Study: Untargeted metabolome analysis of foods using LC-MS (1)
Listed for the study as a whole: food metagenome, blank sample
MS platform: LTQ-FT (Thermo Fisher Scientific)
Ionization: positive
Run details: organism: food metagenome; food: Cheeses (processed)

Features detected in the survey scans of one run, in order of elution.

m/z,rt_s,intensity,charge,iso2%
763.739,3512,9.6e4,3,-
1153.617,3512,4.4e4,2,-
769.905,3512,2.8e4,2,-
1050.808,3512,2.1e4,-,-
1028.794,3515,7.5e4,-,-
664.354,3515,4.6e4,2,-
843.093,3515,2.5e4,-,-
562.070,3515,1.7e4,-,-
1320.718,3519,1.5e5,-,-
1320.396,3519,1.4e5,-,-
1321.044,3519,1.3e5,-,-
990.793,3519,9.7e4,2,-
1321.379,3519,9.0e4,-,-
990.543,3519,8.1e4,2,-
990.294,3519,3.8e4,-,-
1326.713,3519,3.8e4,-,-
1326.404,3519,3.7e4,-,-
1054.987,3519,1.9e4,-,-
1046.061,3523,6.2e4,-,-
1045.551,3523,2.6e4,-,-
1007.057,3523,1.8e4,-,-
1045.806,3528,5.4e4,2,-
1046.563,3528,3.0e4,-,-
909.503,3528,2.4e4,-,-
970.007,3532,2.0e5,2,-
821.912,3532,1.8e5,2,-
1349.736,3532,9.9e4,-,-
1350.042,3532,9.2e4,-,-
1012.551,3532,8.6e4,2,-
1012.299,3532,8.6e4,2,-
979.025,3532,6.5e4,1,-
830.423,3532,3.9e4,2,-
979.524,3532,3.8e4,-,-
1012.047,3532,3.6e4,-,-
679.346,3532,3.3e4,2,-
647.006,3532,2.4e4,3,-
862.798,3539,2.9e4,3,-
1117.264,3539,2.0e4,3,-
1028.544,3541,8.2e4,2,-
801.447,3541,3.5e4,2,-
1275.690,3541,2.7e4,-,-
615.024,3541,1.7e4,-,-
903.983,3544,6.2e4,2,-
1029.300,3544,5.3e4,-,-
1028.298,3544,3.9e4,-,-
855.952,3544,2.6e4,2,-
807.425,3544,1.8e4,-,-
1276.031,3544,1.7e4,-,-
673.845,3546,8.3e4,2,-
1346.685,3546,4.4e4,-,-
896.494,3551,8.7e4,2,-
810.098,3551,2.5e4,-,-
888.983,3551,2.2e4,-,-
810.437,3551,1.8e4,-,-
790.402,3559,2.6e4,2,-
944.511,3559,2.0e4,-,-
1195.149,3563,2.6e4,-,-
796.761,3563,2.3e4,3,-
613.784,3568,3.5e5,2,-
1226.564,3568,2.2e5,1,28
990.203,3568,1.3e5,3,-
632.758,3568,2.0e4,2,-
1484.804,3568,1.8e4,1,-
1243.590,3573,5.4e4,1,29
852.973,3573,3.6e4,2,-
418.262,3573,3.0e4,-,-
1053.560,3573,2.8e4,-,-
640.743,3573,2.6e4,2,-
1003.301,3582,8.4e4,-,-
1003.548,3582,6.4e4,-,-
1337.082,3582,5.9e4,-,-
1003.796,3582,3.3e4,-,-
1079.591,3582,2.8e4,1,-
1079.923,3582,2.0e4,-,-
582.292,3587,2.4e5,2,-
1163.578,3587,2.0e5,1,26
1199.614,3587,8.4e4,1,32
600.310,3587,7.0e4,2,-
713.890,3587,2.5e4,-,-
1004.049,3587,2.4e4,-,-
964.820,3587,2.0e4,-,-
905.978,3591,1.5e5,2,-
1053.604,3591,6.7e4,2,-
914.494,3591,3.3e4,1,-
1071.831,3591,3.0e4,-,-
703.074,3591,2.7e4,3,-
1071.596,3594,2.5e4,-,-
324.207,3598,3.3e4,-,-
1054.869,3598,1.9e4,-,-
967.024,3601,1.9e4,-,-
898.187,3603,2.6e4,-,-
630.860,3603,1.9e4,-,-
908.506,3611,3.2e4,3,-
810.942,3611,2.8e4,2,-
929.493,3620,3.8e4,3,-
1054.125,3629,2.3e4,-,-
697.748,3629,1.9e4,-,-
902.510,3633,2.4e4,2,-
484.245,3633,1.7e4,-,-
613.785,3641,9.4e5,2,-
1226.564,3641,6.0e5,1,30
1243.589,3641,1.9e5,1,28
1248.545,3641,1.3e5,1,-
640.744,3641,6.1e4,2,-
632.758,3641,5.4e4,2,-
806.407,3641,2.3e4,-,-
694.392,3641,2.2e4,-,-
1043.541,3644,5.6e5,2,-
1052.056,3644,2.3e5,2,-
696.029,3644,1.3e5,3,-
1095.549,3644,3.7e4,-,-
714.334,3644,3.3e4,-,-
548.278,3644,2.6e4,2,-
651.018,3644,1.9e4,-,-
708.680,3649,2.0e4,-,-
189.148,3655,1.1e5,-,-
171.138,3655,2.6e4,-,-
212.164,3655,1.9e4,-,-
466.316,3660,1.9e5,1,-
591.296,3660,4.0e4,-,-
839.476,3660,3.0e4,-,-
1269.020,3665,6.5e4,3,-
1275.028,3665,4.5e4,3,-
1078.100,3665,3.9e4,1,-
952.015,3665,2.8e4,-,-
719.404,3665,2.6e4,3,-
952.518,3671,8.1e4,-,-
952.268,3671,5.0e4,2,-
953.020,3671,3.7e4,-,-
1281.036,3671,2.0e4,-,-
752.890,3685,5.0e4,2,-
623.688,3703,2.8e4,3,-
935.031,3703,2.6e4,2,-
750.201,3739,2.0e4,-,-
574.768,3742,3.9e4,2,-
959.489,3742,2.7e4,-,-
964.826,3742,2.4e4,-,-
1142.089,3742,2.2e4,1,-
1125.068,3742,2.0e4,-,-
677.014,3742,2.0e4,-,-
562.069,3742,1.9e4,-,-
747.089,3742,1.8e4,-,-
1146.551,3746,7.5e5,1,28
589.747,3746,1.9e5,2,-
581.761,3746,1.6e5,2,-
1162.519,3746,1.2e5,1,-
1144.590,3746,1.2e5,-,-
1155.614,3746,1.0e5,1,-
1144.040,3746,1.0e5,-,-
1152.030,3746,6.2e4,-,-
1178.483,3746,4.5e4,1,-
735.370,3746,4.3e4,-,-
1255.661,3746,4.2e4,-,-
1239.632,3746,3.4e4,-,-
589.243,3746,3.4e4,-,-
517.716,3746,2.3e4,-,-
519.208,3746,2.2e4,-,-
962.241,3746,2.1e4,-,-
561.194,3746,1.7e4,-,-
1124.093,3748,2.1e4,-,-
244.191,3762,4.9e4,-,-
805.375,3762,3.2e4,1,-
752.395,3765,4.9e4,2,-
939.017,3796,3.3e4,2,-
824.414,3807,2.2e4,2,-
1307.382,3816,1.1e5,1,-
1307.057,3816,1.0e5,-,-
1307.711,3816,9.8e4,-,-
980.791,3816,7.0e4,-,-
980.539,3816,6.5e4,2,-
1336.723,3816,6.4e4,-,-
1308.038,3816,6.0e4,-,-
981.292,3816,3.6e4,-,-
980.291,3816,2.9e4,-,-
1313.727,3816,2.1e4,-,-
1336.388,3821,6.5e4,-,-
1002.546,3821,6.0e4,-,-
1002.298,3821,4.8e4,2,-
1306.741,3821,4.2e4,-,-
1003.050,3821,2.9e4,-,-
1336.072,3826,5.7e4,-,-
1337.038,3826,4.1e4,-,-
272.258,3840,3.7e4,1,-
1238.578,3858,1.7e4,1,-
604.779,3874,1.9e4,2,-
687.318,3900,2.0e4,2,-
594.784,3909,2.6e4,2,-
1188.565,3909,1.9e4,1,-
274.274,3930,1.9e4,-,-
214.253,3940,2.7e4,1,-
943.528,3940,1.8e4,-,-
478.293,3940,1.8e4,-,-
690.520,4021,1.8e4,-,-
636.321,4027,4.3e4,2,-
480.308,4039,2.0e4,1,-
601.334,4073,2.5e4,-,-
732.468,4076,2.2e4,1,-
583.324,4089,1.9e4,-,-
583.254,4102,5.3e4,1,-
426.321,4119,6.5e4,1,-
409.297,4119,1.8e4,1,-
373.273,4122,1.9e5,1,3
391.284,4122,1.4e5,1,5
834.608,4122,1.4e5,1,16
817.581,4122,1.0e5,1,15
355.263,4122,5.6e4,1,-
839.567,4122,3.8e4,1,-
690.510,4162,2.0e4,-,-
1051.512,4199,1.2e5,1,26
526.260,4199,2.7e4,-,-
300.289,4217,4.6e4,1,-
228.196,4230,2.4e4,-,-
228.268,4256,5.4e4,1,-
450.321,4281,6.0e4,1,-
364.269,4315,1.9e4,-,-
266.232,4318,3.2e4,1,-
408.277,4318,1.9e4,1,-
217.180,4322,2.3e5,1,-
199.169,4322,7.4e4,1,-
249.206,4322,5.3e4,-,-
240.195,4322,4.2e4,1,-
418.222,4325,1.4e5,1,-
432.238,4325,4.6e4,1,-
688.476,4325,2.2e4,-,-
500.238,4325,1.8e4,-,-
409.161,4327,6.2e4,1,-
518.274,4327,3.3e4,1,-
404.206,4330,4.7e5,1,4
790.378,4330,3.8e5,1,14
387.180,4330,3.1e5,1,4
811.308,4330,5.7e4,1,-
795.333,4330,5.5e4,1,-
502.243,4330,5.4e4,1,-
425.135,4330,2.6e4,-,-
317.268,4335,1.7e4,-,-
628.456,4338,6.1e4,1,-
242.284,4344,2.9e5,1,2
480.308,4362,2.3e4,-,-
717.521,4381,2.2e4,-,-
673.217,4384,3.7e4,-,-
967.413,4384,3.6e4,-,-
1127.640,4384,2.6e4,-,-
560.759,4384,1.9e4,-,-
776.213,4387,1.6e5,2,-
562.949,4387,5.1e4,-,-
1120.601,4387,3.5e4,-,-
519.214,4387,3.4e4,-,-
250.660,4387,2.6e4,-,-
1381.034,4387,2.5e4,-,-
1125.867,4387,2.1e4,-,-
520.332,4387,1.8e4,-,-
650.176,4390,1.9e5,2,-
750.202,4390,5.0e4,-,-
517.715,4390,4.7e4,-,-
614.736,4390,4.5e4,-,-
649.528,4390,4.4e4,-,-
959.689,4390,3.8e4,-,-
561.193,4390,3.8e4,-,-
563.830,4390,3.7e4,-,-
748.639,4390,3.6e4,-,-
560.319,4390,3.6e4,-,-
1120.622,4390,3.4e4,-,-
677.015,4390,2.7e4,-,-
595.056,4390,2.5e4,-,-
527.145,4390,2.5e4,-,-
520.714,4390,2.4e4,-,-
480.490,4390,2.3e4,-,-
253.056,4390,1.7e4,-,-
253.037,4390,1.7e4,-,-
413.233,4400,2.2e4,-,-
644.385,4414,2.2e4,-,-
203.164,4435,2.1e4,-,-
304.300,4454,1.1e5,1,-
476.276,4454,2.1e4,-,-
426.264,4486,3.8e4,1,-
500.277,4528,6.8e4,1,-
476.276,4532,8.8e4,1,-
212.164,4561,3.3e4,-,-
171.138,4564,4.9e4,1,-
317.268,4570,1.8e4,-,-
243.195,4576,3.7e4,1,-
480.308,4586,2.6e4,1,-
832.503,4617,2.5e4,1,-
788.475,4627,3.2e4,1,-
452.277,4641,6.5e4,1,-
700.425,4653,4.2e4,1,-
402.358,4665,2.0e4,-,-
690.517,4668,3.2e4,-,-
656.400,4668,3.0e4,1,-
468.308,4674,4.2e4,1,-
364.269,4682,3.0e4,-,-
612.374,4682,1.8e4,-,-
315.253,4682,1.8e4,-,-
346.259,4709,2.0e4,-,-
305.214,4717,1.7e4,-,-
270.315,4739,1.1e5,1,-
502.293,4739,4.7e4,1,-
690.512,4743,2.8e4,-,-
478.293,4751,1.4e5,1,5
297.242,4755,4.4e4,1,-
343.266,4765,4.1e4,1,-
346.259,4777,1.9e4,-,-
468.308,4794,1.1e5,1,5
502.293,4813,1.5e5,1,5
332.331,4813,4.1e4,1,-
690.519,4818,2.8e4,-,-
518.324,4822,3.0e4,1,-
478.292,4842,5.5e5,1,5
955.578,4842,3.3e4,1,-
528.308,4878,2.7e4,-,-
357.279,4895,2.0e4,-,-
375.289,4898,2.0e4,-,-
374.362,4921,2.9e4,1,-
227.200,4930,1.4e5,1,-
245.211,4933,3.5e5,1,1
268.227,4933,5.2e4,1,-
478.292,4942,1.2e5,1,-
672.416,4945,4.2e4,1,-
466.292,4945,1.8e4,-,-
528.308,4951,1.2e5,1,-
690.497,4971,2.3e4,-,-
504.308,4971,2.3e4,1,-
341.250,4991,6.1e4,1,-
376.287,4995,3.2e4,1,-
317.268,4995,2.3e4,-,-
494.324,5003,2.9e4,1,-
454.293,5009,4.7e4,1,-
522.283,5013,1.9e4,-,-
690.504,5028,2.4e4,-,-
311.221,5028,1.7e4,-,-
408.277,5031,1.9e4,1,-
700.527,5034,4.7e4,-,-
692.521,5041,9.7e4,1,11
394.298,5041,3.2e4,1,-
426.288,5041,1.8e4,1,-
286.237,5052,1.8e4,-,-
504.309,5064,9.7e4,1,-
213.185,5089,5.4e4,1,-
231.195,5093,1.1e5,1,-
424.197,5124,2.3e4,1,-
271.190,5127,2.0e4,-,-
454.293,5135,3.7e5,1,4
691.542,5135,2.4e4,-,-
271.227,5135,2.0e4,-,-
907.579,5135,1.7e4,-,-
279.232,5151,1.5e5,1,-
520.340,5166,4.4e4,1,-
480.308,5173,3.5e5,1,5
544.340,5200,2.4e4,1,-
522.283,5207,5.9e4,1,-
255.232,5213,2.1e5,1,-
273.242,5213,1.5e5,1,-
296.258,5213,6.3e4,1,-
259.227,5223,2.6e4,-,-
438.212,5226,8.4e4,1,-
421.186,5226,3.9e4,1,-
687.546,5226,3.6e4,-,-
792.555,5226,3.2e4,1,-
661.529,5230,1.1e5,1,-
181.159,5230,2.1e4,-,-
199.169,5234,3.4e5,1,-
240.196,5234,1.7e5,1,-
726.542,5234,6.2e4,1,-
690.510,5234,4.7e4,-,-
397.331,5234,2.9e4,1,-
784.511,5234,2.0e4,1,-
760.512,5237,5.3e4,-,-
786.528,5239,7.3e4,1,-
720.543,5239,4.3e4,-,-
594.413,5239,2.4e4,-,-
761.516,5248,2.5e4,-,-
596.271,5260,1.7e4,-,-
704.515,5264,2.1e4,-,-
810.530,5278,1.9e4,1,-
321.242,5282,4.5e4,1,-
660.488,5282,1.9e4,-,-
959.611,5294,2.0e5,1,19
1221.841,5298,9.3e4,1,41
1197.838,5298,2.1e4,1,-
616.464,5301,2.3e4,-,-
267.172,5304,2.4e4,-,-
257.211,5307,1.9e4,-,-
530.324,5307,1.7e4,-,-
520.340,5314,1.5e5,1,-
271.227,5324,4.8e4,1,-
572.438,5324,2.8e4,-,-
936.569,5328,2.2e4,1,-
690.512,5332,4.7e4,-,-
255.232,5335,2.2e4,-,-
725.532,5342,5.3e4,-,-
892.544,5342,4.7e4,1,-
528.411,5342,2.7e4,1,-
273.242,5342,1.8e4,-,-
315.232,5346,6.1e4,1,-
760.537,5355,3.6e4,-,-
848.515,5363,7.0e4,1,16
484.385,5363,2.8e4,-,-
332.280,5363,1.8e4,-,-
761.539,5367,1.8e4,-,-
724.528,5380,1.2e5,-,-
